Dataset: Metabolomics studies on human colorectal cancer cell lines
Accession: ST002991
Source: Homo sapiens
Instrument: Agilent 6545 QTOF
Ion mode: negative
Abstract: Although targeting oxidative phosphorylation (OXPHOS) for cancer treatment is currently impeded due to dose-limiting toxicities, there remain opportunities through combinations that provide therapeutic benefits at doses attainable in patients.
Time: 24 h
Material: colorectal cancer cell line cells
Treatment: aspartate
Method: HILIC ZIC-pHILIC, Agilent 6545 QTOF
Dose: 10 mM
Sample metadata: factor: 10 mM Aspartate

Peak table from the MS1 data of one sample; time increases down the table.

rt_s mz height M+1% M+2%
954 269.034 2.9e3 - -
954 268.010 2.9e3 - -
955 382.179 4.3e3 - -
955 698.075 4.2e3 - -
955 1031.141 3.4e3 - -
955 342.046 3.2e3 - -
955 576.028 2.8e3 - -
956 219.045 6.8e3 - -
956 1009.161 3.6e3 - -
957 370.042 2.8e3 - -
957 285.065 2.2e3 - -
957 350.865 4.6e3 - -
957 720.057 3.0e3 - -
957 139.015 2.7e3 - -
957 371.046 2.4e3 - -
958 348.889 9.8e3 - -
958 168.043 7.5e3 - -
958 168.059 3.5e3 - -
958 222.083 3.3e3 - -
959 123.902 4.4e3 - -
959 326.030 4.0e3 - -
959 444.996 2.7e3 - -
959 224.064 2.6e3 - -
959 307.135 2.5e3 - -
959 331.000 2.4e3 - -
959 222.065 5.7e3 - -
959 290.086 3.1e3 - -
959 361.088 2.7e3 - -
959 202.035 2.2e3 - -
961 220.046 5.7e3 - -
961 307.113 4.5e3 - -
961 418.098 4.3e3 - -
961 288.992 2.4e3 - -
961 217.066 9.8e3 - -
961 209.934 8.5e3 - -
961 190.031 6.6e3 - -
961 562.033 5.9e3 - -
961 306.097 3.8e3 - -
961 219.064 3.7e3 - -
961 282.063 3.7e3 - -
961 125.900 2.8e3 - -
961 336.919 2.3e3 - -
962 289.908 2.8e3 - -
963 287.930 3.0e3 - -
963 191.017 3.0e3 - -
963 477.731 2.3e3 69 -
963 288.927 6.9e3 - -
963 202.018 3.9e3 - -
964 724.074 4.6e3 - -
964 288.996 2.5e3 - -
965 684.081 7.7e3 30 -
965 268.900 3.1e3 - -
965 234.940 2.7e3 - -
965 541.055 6.7e3 - -
965 170.046 5.9e3 - -
965 181.088 4.1e3 - -
965 142.051 2.7e3 - -
965 173.061 2.7e3 - -
965 746.053 2.7e3 - -
965 170.062 2.4e3 - -
966 562.060 3.4e3 - -
966 86.024 2.2e3 - -
967 233.942 3.3e3 - -
969 157.037 5.5e3 - -
969 122.968 4.0e3 - -
969 181.071 7.8e3 - -
969 331.000 2.5e3 - -
970 181.028 9.9e3 - -
970 411.088 3.0e3 - -
970 919.200 2.8e3 - -
971 174.956 1.1e4 - -
971 174.971 6.9e3 - -
971 181.044 4.8e3 - -
971 234.926 4.5e3 - -
971 313.951 4.0e3 - -
971 157.051 3.5e3 - -
971 257.936 2.9e3 - -
971 313.930 7.5e3 - -
971 233.924 6.3e3 - -
971 235.953 3.2e3 - -
971 193.005 3.2e3 - -
971 281.002 3.0e3 - -
971 214.914 2.9e3 - -
971 226.048 2.9e3 - -
971 152.996 2.4e3 - -
972 256.095 7.5e3 - -
972 233.038 3.0e3 - -
972 257.075 2.3e3 - -
972 314.928 2.3e3 - -
973 192.988 6.4e3 - -
973 156.946 5.9e3 - -
973 310.901 5.5e3 - -
973 292.911 3.6e3 - -
973 155.962 3.3e3 - -
973 282.088 3.2e3 - -
973 100.934 2.1e3 - -
973 292.891 6.9e3 - -
973 95.992 5.6e3 - -
973 195.067 5.5e3 - -
973 360.068 3.8e3 - -
973 188.939 3.7e3 - -
973 172.013 2.8e3 - -
973 310.922 2.7e3 - -
973 137.936 2.6e3 - -
973 471.940 2.6e3 - -
974 125.001 4.4e3 - -
974 197.040 3.2e3 - -
974 125.015 2.5e3 - -
974 172.016 2.4e3 - -
975 136.951 9.0e3 - -
975 216.053 2.5e3 - -
975 155.947 7.3e3 - -
975 197.022 5.7e3 - -
975 241.072 2.8e3 - -
975 471.104 2.7e3 - -
975 132.923 2.5e3 - -
975 145.050 2.2e3 - -
975 298.988 2.2e3 - -
976 239.158 3.2e3 - -
976 416.111 3.2e3 - -
977 418.098 3.7e3 - -
977 340.077 3.4e3 - -
977 115.921 3.1e3 - -
977 239.022 3.0e3 - -
978 259.110 4.9e3 - -
978 256.114 3.4e3 - -
978 143.036 3.3e3 - -
978 351.982 2.7e3 - -
978 122.984 2.5e3 - -
979 369.992 3.9e3 - -
979 140.033 2.8e3 - -
979 148.991 2.2e3 - -
980 101.037 4.2e3 - -
980 258.940 3.4e3 - -
980 267.160 3.0e3 - -
980 196.028 2.9e3 - -
980 563.175 2.8e3 - -
980 60.019 2.7e3 - -
980 259.090 8.0e3 - -
980 120.054 7.3e3 - -
980 173.062 6.3e3 - -
980 71.024 6.0e3 - -
980 359.118 3.4e3 - -
980 118.981 2.3e3 - -
981 179.072 1.2e4 - -
981 131.047 8.7e3 - -
981 113.037 6.3e3 - -
981 359.140 2.2e3 - -
982 89.037 9.2e3 - -
982 101.025 8.7e3 - -
982 339.923 6.9e3 - -
982 326.031 3.7e3 - -
982 175.061 3.3e3 - -
982 104.011 2.8e3 - -
982 491.078 2.2e3 - -
982 311.109 3.2e3 - -
982 340.073 2.8e3 - -
982 238.127 2.8e3 - -
982 603.984 2.3e3 - -
982 116.929 2.3e3 - -
982 374.092 2.3e3 - -
983 231.097 9.5e3 15 -
983 242.073 7.9e3 - -
983 218.084 7.6e3 - -
983 458.202 6.7e3 - -
983 189.033 4.5e3 - -
983 585.160 4.3e3 - -
983 372.021 4.1e3 - -
983 259.056 3.6e3 - -
983 607.140 2.7e3 - -
983 325.205 2.4e3 - -
984 417.187 6.3e3 - -
984 166.023 5.6e3 - -
984 231.116 4.8e3 - -
984 472.156 3.4e3 - -
984 366.011 2.7e3 - -
984 438.984 2.6e3 - -
984 111.002 2.4e3 - -
984 494.993 2.2e3 - -
984 352.097 8.9e3 27 -
984 563.178 3.5e3 - -
984 417.210 3.4e3 - -
984 129.070 2.7e3 - -
984 444.995 2.7e3 - -
984 187.061 2.6e3 - -
984 236.076 2.5e3 - -
984 288.994 2.4e3 - -
985 350.060 5.5e3 - -
985 257.077 2.9e3 - -
985 235.007 2.6e3 - -
985 190.998 2.1e3 - -
986 353.078 5.4e3 - -
986 129.055 4.3e3 - -
986 680.106 3.3e3 - -
986 223.170 2.7e3 - -
986 469.096 2.5e3 - -
986 77.040 2.3e3 - -
986 240.158 2.2e3 - -
986 350.039 1.1e4 16 -
986 361.027 7.5e3 - -
986 282.033 4.2e3 - -
986 288.974 3.7e3 - -
986 362.009 3.6e3 - -
986 695.078 2.8e3 - -
986 1030.148 2.8e3 50 -
986 329.117 2.7e3 - -
986 282.055 2.6e3 - -
986 483.735 2.2e3 - -
986 297.152 2.2e3 - -
987 283.048 7.3e3 - -
987 302.098 4.5e3 - -
987 463.091 4.1e3 - -
987 360.009 3.8e3 - -
987 342.024 3.6e3 - -
987 561.875 2.7e3 - -
987 284.031 2.7e3 - -
987 311.188 2.5e3 - -
987 360.031 2.4e3 - -
987 363.006 2.3e3 - -
987 116.035 2.2e3 - -
987 310.120 2.2e3 - -
988 170.046 5.3e3 - -
988 701.084 4.0e3 - -
988 208.028 3.4e3 - -
988 445.081 2.5e3 - -
988 679.104 1.2e4 - -
988 189.076 5.4e3 - -
989 252.014 4.5e3 - -
989 488.026 3.9e3 - -
989 366.042 3.3e3 - -
989 314.063 3.1e3 - -
989 144.081 3.0e3 - -
989 232.065 2.6e3 - -
990 435.082 1.2e4 - -
990 366.039 2.9e3 - -
990 328.904 2.7e3 - -
990 170.061 2.7e3 - -
990 987.186 2.6e3 66 -
990 197.074 2.4e3 - -
990 347.100 2.2e3 - -
990 435.105 6.5e3 - -
990 252.033 2.8e3 - -
990 659.152 2.8e3 - -
990 302.119 2.2e3 - -
991 321.107 5.0e3 - -
991 289.068 3.5e3 - -
991 1008.166 3.3e3 - -
991 673.095 3.1e3 - -
992 321.086 9.6e3 24 -
992 161.061 9.1e3 - -
992 231.081 8.2e3 - -
992 153.067 4.9e3 - -
992 344.036 4.3e3 - -
992 226.082 2.4e3 - -
992 488.051 2.3e3 - -
992 329.060 6.4e3 - -
992 273.110 6.1e3 - -
992 260.107 6.1e3 - -
992 986.184 5.9e3 - -
992 305.101 5.2e3 - -
992 965.204 4.1e3 62 -
992 651.113 3.7e3 - -
992 155.098 3.5e3 - -
992 438.981 2.2e3 - -
993 288.085 9.4e3 20 -
993 210.088 8.3e3 - -
993 188.035 4.0e3 - -
993 330.059 3.4e3 - -
993 262.105 3.2e3 - -
993 302.044 3.0e3 - -
994 160.007 1.2e4 - -
994 352.097 6.8e3 - -
994 329.088 5.3e3 - -
994 494.125 4.4e3 - -
994 310.078 4.2e3 - -
994 210.106 4.0e3 - -
994 410.049 3.1e3 - -
994 141.081 3.0e3 - -
994 171.077 2.9e3 - -
994 611.141 2.3e3 - -
994 346.051 2.2e3 - -
994 189.059 9.4e3 - -
994 99.057 7.9e3 - -
994 144.066 6.9e3 - -
994 942.221 5.9e3 48 31
994 198.088 4.9e3 - -
994 185.056 4.1e3 - -
994 145.076 3.8e3 - -
994 326.032 3.3e3 - -
994 152.535 3.2e3 - -
994 436.085 3.0e3 - -
994 112.053 2.3e3 - -
994 417.209 2.2e3 - -
994 216.116 2.1e3 - -
995 228.117 7.1e3 - -
995 155.082 6.3e3 - -
995 177.050 5.2e3 - -
995 198.105 2.7e3 - -
995 153.082 2.6e3 - -
995 638.140 2.5e3 - -
995 200.055 2.4e3 - -
995 810.172 2.2e3 - -
995 313.034 2.1e3 - -
996 964.204 8.4e3 - -
996 141.067 5.0e3 - -
996 261.091 4.9e3 - -
996 547.167 4.5e3 - -
996 177.035 1.1e4 - -
996 184.109 4.8e3 - -
996 184.125 2.6e3 - -
997 87.057 4.6e3 - -
997 304.158 3.1e3 - -
997 181.077 2.4e3 - -
997 295.023 2.3e3 - -
997 87.068 2.2e3 - -
998 254.097 8.3e3 - -
998 262.087 6.0e3 - -
998 181.061 4.0e3 - -
998 529.044 3.6e3 - -
998 243.081 3.0e3 - -
998 185.074 2.3e3 - -
998 261.072 8.7e3 - -
998 160.023 5.7e3 - -
998 321.107 5.2e3 - -
998 197.056 4.8e3 - -
998 216.099 3.8e3 - -
998 99.069 3.7e3 - -
998 112.041 3.1e3 - -
998 659.137 2.6e3 - -
998 144.081 2.2e3 - -
998 101.072 2.2e3 - -
999 205.070 3.4e3 - -
999 481.108 2.6e3 - -
999 658.155 2.1e3 - -
1000 205.052 3.9e3 - -
1000 199.072 3.2e3 - -
1000 199.090 2.2e3 - -
1000 243.061 4.1e3 - -
1000 242.098 3.1e3 - -
1000 1125.284 3.0e3 53 -
1000 110.999 2.2e3 - -
1001 818.204 6.9e3 36 -
1001 468.127 4.5e3 - -
1001 86.025 3.9e3 - -
1001 204.052 3.5e3 - -
1001 130.076 3.3e3 - -
1001 110.985 2.5e3 - -
1002 796.223 8.9e3 30 17
1002 468.152 2.1e3 - -
1003 206.012 5.1e3 - -
1003 840.185 4.0e3 34 -
1003 862.168 3.3e3 - -
1003 533.104 2.9e3 - -
1003 310.123 3.5e3 - -
1003 206.030 3.1e3 - -
1003 979.285 2.4e3 - -
1003 1023.251 2.3e3 - -
1004 162.039 1.0e4 - -
1004 313.127 2.5e3 - -
1005 489.141 1.0e4 21 -
1005 511.123 8.4e3 22 -
1005 130.062 6.1e3 - -
1005 489.166 5.5e3 - -
1005 282.038 3.3e3 - -
1005 295.092 3.2e3 - -
1005 84.046 3.1e3 - -
1005 1001.267 2.7e3 - -
1006 368.129 8.3e3 29 -
1006 265.102 4.8e3 - -
1006 369.110 4.5e3 - -
1006 694.187 3.9e3 33 -
1007 265.082 1.1e4 19 -
1007 282.034 3.0e3 - -
1007 147.030 5.9e3 - -
1007 175.024 2.9e3 - -
1007 267.071 2.3e3 - -
1008 180.952 4.1e3 - -
1008 154.035 2.4e3 - -
1009 60.994 6.3e3 - -
1009 327.112 5.9e3 - -
1009 183.062 3.3e3 - -
1009 239.158 2.8e3 - -
1009 548.189 2.6e3 - -
1009 449.105 2.2e3 - -
1009 118.952 3.2e3 - -
1009 245.062 3.0e3 - -
1009 603.986 2.5e3 - -
1009 471.083 2.2e3 - -
1009 427.123 2.1e3 - -
1010 86.011 3.0e3 - -
1010 327.132 2.9e3 - -
1010 369.134 2.3e3 - -
1011 167.051 7.5e3 - -
1011 280.035 5.5e3 - -
1011 280.055 3.2e3 - -
1011 281.002 2.4e3 - -
1011 680.155 2.3e3 - -
1011 174.949 6.0e3 - -
1011 534.158 4.4e3 - -
1011 61.003 3.3e3 - -
